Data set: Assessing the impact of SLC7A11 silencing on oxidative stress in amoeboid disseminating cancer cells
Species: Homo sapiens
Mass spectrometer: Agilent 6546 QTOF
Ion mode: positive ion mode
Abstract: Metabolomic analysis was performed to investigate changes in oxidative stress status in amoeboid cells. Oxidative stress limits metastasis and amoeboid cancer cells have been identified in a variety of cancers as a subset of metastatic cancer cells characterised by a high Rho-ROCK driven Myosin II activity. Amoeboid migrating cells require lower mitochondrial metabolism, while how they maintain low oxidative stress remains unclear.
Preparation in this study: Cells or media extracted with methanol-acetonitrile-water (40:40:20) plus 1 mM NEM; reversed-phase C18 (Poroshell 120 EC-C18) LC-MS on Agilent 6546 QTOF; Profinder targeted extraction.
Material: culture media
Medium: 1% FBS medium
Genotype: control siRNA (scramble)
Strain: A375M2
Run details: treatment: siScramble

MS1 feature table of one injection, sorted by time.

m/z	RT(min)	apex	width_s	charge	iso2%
259.126	7.29	5.7e3	10	-	-
213.122	7.30	3.5e4	13	1	-
142.085	7.30	2.8e4	13	1	-
168.062	7.30	2.7e4	5	-	-
169.132	7.30	2.1e4	14	-	-
122.026	7.30	2.0e4	5	-	-
320.070	7.30	1.8e4	5	-	-
579.985	7.30	1.6e4	5	1	-
126.000	7.30	1.5e4	5	-	-
404.023	7.30	1.4e4	5	-	-
166.071	7.30	1.2e4	5	-	-
151.982	7.30	9.2e3	4	-	-
122.059	7.30	8.0e3	14	-	-
124.075	7.30	7.4e3	9	-	-
100.021	7.30	6.9e3	5	-	-
755.948	7.30	6.2e3	4	-	-
186.074	7.32	1.4e4	5	-	-
279.063	7.32	1.0e4	12	-	-
273.142	7.32	1.0e4	6	-	-
153.039	7.32	8.5e3	10	-	-
132.064	7.32	8.2e3	8	-	-
295.058	7.32	7.2e3	10	-	-
295.124	7.34	3.0e4	12	-	-
292.125	7.34	1.2e4	5	-	-
424.100	7.34	9.8e3	5	-	-
150.054	7.34	6.0e3	10	-	-
153.101	7.35	2.4e4	14	-	-
245.146	7.35	2.1e4	10	-	-
259.073	7.35	1.6e4	6	-	-
434.210	7.35	1.2e4	9	-	-
445.079	7.35	1.1e4	5	-	-
378.175	7.35	9.5e3	12	1	-
182.108	7.35	8.4e3	15	-	-
479.141	7.35	5.7e3	8	-	-
155.080	7.37	3.6e4	21	-	-
634.983	7.37	2.6e4	6	1	-
139.085	7.37	2.6e4	6	-	-
439.110	7.37	2.0e4	5	-	-
703.125	7.37	1.8e4	5	-	-
414.995	7.37	1.5e4	6	-	-
443.044	7.37	1.5e4	7	1	-
213.067	7.37	1.4e4	6	-	-
566.841	7.37	1.1e4	38	-	-
380.092	7.37	8.6e3	6	-	-
285.036	7.37	8.2e3	18	-	-
137.070	7.37	8.2e3	5	-	-
101.070	7.37	7.5e3	26	-	-
265.115	7.37	7.4e3	14	-	-
311.118	7.37	7.3e3	6	-	-
507.201	7.37	7.2e3	8	-	-
672.930	7.37	6.9e3	7	-	-
741.071	7.37	6.7e3	5	-	-
917.033	7.37	6.4e3	4	-	-
454.179	7.37	6.4e3	7	-	-
465.026	7.37	6.1e3	10	-	-
401.007	7.37	5.9e3	17	-	-
402.073	7.37	5.8e3	5	-	-
399.017	7.37	5.8e3	6	-	-
217.117	7.39	2.7e4	14	1	-
159.064	7.39	2.1e4	5	-	-
144.101	7.39	1.1e4	5	-	-
496.968	7.39	1.1e4	7	-	-
102.054	7.39	1.0e4	12	-	-
409.124	7.39	1.0e4	12	-	-
279.072	7.39	8.9e3	13	-	-
291.099	7.40	3.4e4	10	1	-
152.055	7.40	2.8e4	8	-	-
165.030	7.40	2.8e4	8	-	-
203.080	7.40	2.2e4	6	-	-
158.058	7.40	2.1e4	6	-	-
109.004	7.40	1.5e4	7	-	-
297.098	7.40	1.1e4	8	-	-
320.094	7.40	9.1e3	7	-	-
182.056	7.40	7.8e3	8	-	-
337.146	7.40	7.3e3	11	-	-
392.189	7.40	6.0e3	5	-	-
135.029	7.40	5.9e3	6	-	-
104.049	7.40	5.6e3	24	-	-
455.026	7.42	1.5e4	12	-	-
525.189	7.42	6.9e3	10	-	-
477.007	7.42	6.5e3	11	-	-
103.020	7.42	6.4e3	16	-	-
194.102	7.44	2.0e4	5	-	-
151.060	7.44	1.3e4	8	-	-
314.084	7.44	1.1e4	11	-	-
240.082	7.44	1.1e4	7	-	-
270.058	7.44	1.0e4	11	-	-
160.041	7.44	7.6e3	8	-	-
186.037	7.44	7.0e3	7	-	-
551.163	7.44	6.4e3	7	-	-
398.127	7.44	6.3e3	7	-	-
311.053	7.45	2.7e4	6	1	-
317.069	7.45	2.6e4	6	-	-
616.254	7.45	2.3e4	7	1	-
211.142	7.45	1.6e4	5	-	-
583.152	7.45	1.6e4	4	-	-
662.978	7.45	1.5e4	6	-	-
508.995	7.45	1.4e4	6	-	-
471.038	7.45	1.2e4	5	-	-
557.119	7.45	1.2e4	6	-	-
493.031	7.45	8.7e3	4	-	-
154.047	7.45	8.3e3	8	-	-
229.062	7.45	7.0e3	8	-	-
684.956	7.45	6.6e3	4	-	-
217.093	7.45	5.9e3	13	-	-
460.982	7.47	2.4e4	14	1	-
199.097	7.47	2.1e4	6	-	-
285.020	7.47	2.0e4	14	-	-
186.057	7.47	1.9e4	14	-	-
197.988	7.47	1.3e4	14	-	-
666.236	7.47	1.2e4	6	1	-
398.200	7.47	1.1e4	7	-	-
524.963	7.47	1.1e4	6	-	-
245.084	7.47	9.3e3	5	-	-
739.341	7.47	9.0e3	10	1	-
231.067	7.47	8.7e3	5	-	-
648.245	7.47	7.9e3	4	-	-
249.053	7.47	6.2e3	7	-	-
173.080	7.47	5.6e3	4	-	-
675.291	7.49	3.7e4	4	1	-
137.045	7.49	3.4e4	8	-	-
392.119	7.49	3.4e4	8	1	-
305.083	7.49	2.1e4	8	1	-
445.079	7.49	1.2e4	6	-	-
658.239	7.49	1.1e4	4	-	-
147.077	7.49	7.8e3	6	-	-
391.114	7.49	7.8e3	15	-	-
146.070	7.49	6.7e3	5	-	-
338.109	7.49	6.1e3	11	-	-
262.114	7.50	3.1e4	5	-	-
112.075	7.50	1.4e4	6	-	-
681.253	7.50	1.0e4	5	1	-
336.089	7.50	8.3e3	8	-	-
376.891	7.50	7.8e3	26	-	-
313.136	7.50	7.3e3	8	-	-
439.211	7.50	7.1e3	8	-	-
177.101	7.52	2.7e4	10	1	-
239.112	7.52	2.3e4	12	-	-
152.069	7.52	1.1e4	22	-	-
246.933	7.52	9.5e3	33	-	-
237.082	7.52	8.4e3	6	-	-
235.106	7.52	7.3e3	23	-	-
261.093	7.52	6.1e3	13	-	-
122.095	7.54	4.0e4	6	1	-
167.091	7.54	3.8e4	6	-	-
237.132	7.54	6.7e3	7	-	-
133.051	7.54	6.4e3	9	-	-
278.904	7.54	6.1e3	22	-	-
198.072	7.55	2.4e4	6	-	-
374.902	7.55	1.1e4	20	1	-
162.054	7.55	9.1e3	9	-	-
179.036	7.55	6.3e3	9	-	-
282.891	7.55	6.2e3	23	-	-
117.056	7.57	3.2e4	5	-	-
142.064	7.57	2.3e4	5	-	-
159.066	7.57	1.7e4	7	-	-
158.058	7.57	1.4e4	5	-	-
343.091	7.57	1.3e4	9	-	-
103.053	7.57	1.1e4	5	-	-
482.963	7.57	1.0e4	15	-	-
263.144	7.57	8.7e3	9	-	-
636.944	7.57	8.4e3	13	-	-
235.073	7.57	7.3e3	15	-	-
134.059	7.57	7.2e3	11	-	-
118.064	7.57	6.3e3	5	-	-
252.142	7.57	5.9e3	22	-	-
116.048	7.57	5.7e3	5	-	-
321.109	7.57	5.5e3	12	-	-
144.047	7.59	3.7e4	5	-	-
229.153	7.59	2.7e4	12	-	-
291.037	7.59	1.7e4	16	-	-
113.028	7.59	1.5e4	5	-	-
161.087	7.59	1.0e4	5	-	-
311.136	7.59	9.9e3	4	-	-
218.079	7.59	8.6e3	7	-	-
105.069	7.59	7.1e3	7	-	-
498.930	7.59	6.8e3	13	-	-
301.158	7.59	6.5e3	6	-	-
286.174	7.59	6.1e3	7	-	-
105.044	7.59	5.9e3	7	-	-
200.928	7.59	5.7e3	26	-	-
360.124	7.60	2.9e4	10	1	-
304.094	7.60	2.7e4	9	1	-
144.064	7.60	1.8e4	14	-	-
326.075	7.60	1.8e4	5	-	-
269.109	7.60	1.8e4	6	-	-
211.106	7.60	1.5e4	11	1	-
308.068	7.60	1.5e4	6	-	-
228.104	7.60	1.4e4	5	-	-
344.071	7.60	1.3e4	12	-	-
520.025	7.60	1.2e4	16	1	-
245.098	7.60	1.2e4	6	-	-
182.011	7.60	1.0e4	10	-	-
562.164	7.60	6.0e3	5	-	-
402.149	7.60	5.6e3	5	-	-
118.085	7.62	2.7e4	5	-	-
116.940	7.62	2.3e4	22	-	-
184.095	7.62	1.5e4	5	-	-
487.015	7.62	1.4e4	5	-	-
127.049	7.62	1.0e4	9	-	-
229.104	7.62	9.4e3	4	-	-
311.053	7.62	8.9e3	5	-	-
243.132	7.62	8.4e3	9	-	-
225.122	7.62	8.0e3	10	-	-
136.061	7.62	7.9e3	7	-	-
287.067	7.62	7.5e3	9	-	-
317.070	7.62	7.3e3	5	-	-
250.091	7.62	7.2e3	5	-	-
360.137	7.62	7.0e3	7	-	-
298.868	7.64	1.2e4	26	-	-
293.042	7.64	9.9e3	25	-	-
117.930	7.64	9.6e3	19	-	-
308.083	7.64	7.6e3	7	-	-
112.050	7.64	7.4e3	7	-	-
136.930	7.64	6.6e3	19	-	-
302.890	7.64	5.9e3	31	-	-
257.039	7.65	3.1e4	6	1	-
102.925	7.65	2.7e4	30	-	-
428.826	7.65	2.2e4	23	-	-
738.201	7.65	1.5e4	6	1	18
180.929	7.65	1.5e4	23	-	-
218.938	7.65	1.1e4	33	-	-
126.935	7.65	8.9e3	20	-	-
109.942	7.65	8.5e3	13	-	-
292.138	7.65	5.5e3	11	-	-
236.898	7.67	3.1e4	22	-	-
380.092	7.67	2.1e4	5	1	-
295.136	7.67	1.8e4	11	-	-
198.939	7.67	1.8e4	32	1	-
134.026	7.67	1.2e4	6	-	-
239.965	7.67	7.7e3	31	-	-
251.098	7.67	7.6e3	8	-	-
274.146	7.67	7.5e3	8	-	-
258.880	7.67	6.4e3	19	-	-
118.927	7.67	5.8e3	21	-	-
367.147	7.69	1.4e4	9	1	-
223.067	7.69	7.8e3	5	-	-
136.075	7.70	2.3e4	8	-	-
140.949	7.70	1.1e4	21	-	-
249.132	7.70	1.0e4	6	-	-
633.094	7.70	9.7e3	7	1	-
749.129	7.70	8.3e3	6	-	-
138.090	7.70	8.1e3	7	-	-
207.111	7.70	7.9e3	9	-	-
210.111	7.70	6.5e3	6	-	-
252.863	7.70	6.5e3	31	-	-
287.148	7.70	6.4e3	5	-	-
809.054	7.70	6.1e3	6	-	-
211.142	7.70	5.9e3	7	-	-
604.788	7.70	5.8e3	30	-	-
181.132	7.70	5.8e3	5	-	-
815.385	7.72	3.7e4	4	1	-
324.153	7.72	3.6e4	6	1	-
351.200	7.72	3.5e4	6	1	-
227.137	7.72	2.9e4	9	1	-
611.115	7.72	2.5e4	6	1	-
441.169	7.72	2.3e4	6	1	-
289.077	7.72	1.6e4	6	-	-
279.098	7.72	1.3e4	5	-	-
793.403	7.72	1.3e4	4	1	-
272.122	7.72	1.2e4	12	-	-
787.078	7.72	1.1e4	6	1	-
150.057	7.72	1.0e4	5	-	-
154.085	7.72	8.4e3	8	-	-
617.129	7.72	8.3e3	7	-	-
110.096	7.72	8.2e3	6	-	-
252.169	7.72	7.8e3	6	-	-
807.382	7.72	7.8e3	5	-	-
595.143	7.72	7.7e3	6	1	-
278.148	7.72	7.5e3	6	-	-
649.061	7.72	7.0e3	7	-	-
153.064	7.72	6.8e3	8	-	-
236.138	7.72	6.8e3	6	-	-
167.116	7.72	5.6e3	14	-	-
176.979	7.72	5.6e3	18	-	-
379.194	7.72	5.5e3	6	-	-
155.080	7.74	2.8e4	9	-	-
272.158	7.74	1.3e4	6	-	-
390.068	7.74	5.5e3	14	-	-
411.184	7.75	3.1e4	8	1	-
328.136	7.75	1.8e4	12	-	-
168.064	7.75	8.1e3	16	-	-
384.112	7.77	2.0e4	5	-	-
198.072	7.77	1.4e4	6	-	-
199.054	7.77	1.2e4	10	-	-
766.048	7.77	1.2e4	6	-	-
477.107	7.77	1.0e4	5	-	-
302.194	7.77	9.8e3	4	-	-
277.114	7.77	8.3e3	9	-	-
252.071	7.77	8.0e3	5	-	-
264.121	7.77	6.9e3	11	-	-
243.041	7.77	6.5e3	4	-	-
102.942	7.77	6.2e3	18	-	-
177.032	7.77	5.6e3	5	-	-
310.126	7.79	4.0e4	11	1	-
423.097	7.79	3.5e4	5	1	-
167.080	7.79	3.3e4	5	-	-
495.118	7.79	2.0e4	4	-	-
503.206	7.79	1.6e4	5	1	-
313.137	7.79	1.5e4	5	-	-
168.088	7.79	1.2e4	5	-	-
153.101	7.79	9.5e3	10	-	-
159.026	7.79	8.0e3	7	-	-
325.069	7.79	6.4e3	8	-	-
122.059	7.79	5.9e3	15	-	-
142.085	7.80	3.8e4	8	1	-
273.057	7.80	3.5e4	8	-	-
122.070	7.80	2.7e4	7	-	-
169.132	7.80	2.6e4	10	-	-
275.108	7.80	1.1e4	6	-	-
477.007	7.80	1.0e4	10	-	-
279.064	7.80	8.4e3	9	-	-
186.075	7.80	8.3e3	9	-	-
262.162	7.80	7.5e3	4	-	-
334.109	7.80	7.5e3	6	-	-
630.989	7.80	5.9e3	8	-	-
455.025	7.82	2.0e4	10	1	-
279.073	7.82	6.2e3	6	-	-
180.087	7.84	1.3e4	7	-	-
402.074	7.84	1.3e4	5	-	-
519.172	7.84	6.5e3	7	-	-
567.052	7.85	2.0e4	10	1	-
251.075	7.85	1.9e4	6	1	-
344.071	7.85	1.6e4	5	-	-
611.017	7.85	1.3e4	8	-	-
350.118	7.85	1.2e4	10	-	-
250.036	7.85	9.9e3	12	-	-
428.165	7.85	9.4e3	5	1	-
471.194	7.85	9.0e3	6	-	-
456.824	7.85	8.9e3	12	-	-
599.919	7.85	8.7e3	9	-	-
385.998	7.85	8.5e3	11	-	-
342.048	7.85	8.0e3	13	-	-
287.068	7.85	6.6e3	7	-	-
366.006	7.85	6.5e3	12	-	-
578.162	7.85	5.7e3	8	-	-
274.060	7.85	5.6e3	7	-	-
186.021	7.85	5.5e3	11	-	-
429.231	7.87	3.2e4	7	1	-
326.076	7.87	3.0e4	8	1	-
444.140	7.87	2.9e4	6	1	-
518.209	7.87	2.9e4	10	1	-
353.141	7.87	2.8e4	9	1	-
242.915	7.87	2.4e4	11	-	-
104.048	7.87	2.2e4	12	-	-
117.056	7.87	2.1e4	12	-	-
101.038	7.87	2.1e4	12	-	-
397.108	7.87	1.9e4	9	1	-
609.218	7.87	1.8e4	5	1	-
148.074	7.87	1.7e4	12	-	-
545.072	7.87	1.6e4	10	1	-
391.091	7.87	1.5e4	10	1	-
304.094	7.87	1.3e4	9	-	-
589.034	7.87	1.3e4	9	1	-
556.168	7.87	1.3e4	8	1	-
336.150	7.87	1.2e4	9	-	-
106.064	7.87	1.1e4	13	-	-
429.974	7.87	1.1e4	9	-	-
231.072	7.87	1.1e4	9	-	-
423.958	7.87	1.1e4	9	-	-
234.059	7.87	1.1e4	12	1	-
440.858	7.87	8.6e3	16	-	-
584.167	7.87	8.5e3	7	-	-
540.191	7.87	8.4e3	9	-	-
578.150	7.87	8.3e3	9	-	-
472.139	7.87	8.2e3	5	-	-
462.840	7.87	8.0e3	5	-	-
249.082	7.87	7.9e3	5	-	-
617.032	7.87	7.6e3	7	-	-
354.134	7.87	7.5e3	11	-	-
167.097	7.87	7.4e3	10	-	-
643.884	7.87	7.4e3	8	-	-
621.902	7.87	7.0e3	9	-	-
498.988	7.87	6.4e3	7	-	-
830.939	7.87	6.3e3	7	-	-
466.124	7.87	6.2e3	5	-	-
798.075	7.87	6.2e3	8	-	-
551.075	7.87	6.0e3	9	-	-
375.114	7.87	5.9e3	9	-	-
314.168	7.87	5.8e3	7	-	-
264.897	7.87	5.6e3	8	-	-
401.976	7.89	2.6e4	11	1	-
364.017	7.89	1.6e4	12	1	-
227.101	7.89	1.6e4	5	-	-
396.895	7.89	9.7e3	16	-	-
146.059	7.89	8.5e3	15	-	-
572.134	7.89	7.4e3	8	1	-
445.078	7.89	6.1e3	7	-	-
654.765	7.89	5.7e3	13	-	-
106.072	7.90	1.6e4	12	-	-
596.101	7.90	1.3e4	6	-	-
320.078	7.90	1.1e4	8	-	-
485.355	7.90	1.0e4	4	-	-
319.133	7.90	9.2e3	6	-	-
385.241	7.90	9.0e3	6	-	-
810.324	7.90	8.8e3	10	1	-
120.276	7.90	8.2e3	11	-	-
555.957	7.90	7.8e3	12	-	-
149.067	7.90	7.0e3	12	-	-
106.041	7.90	6.6e3	12	-	-
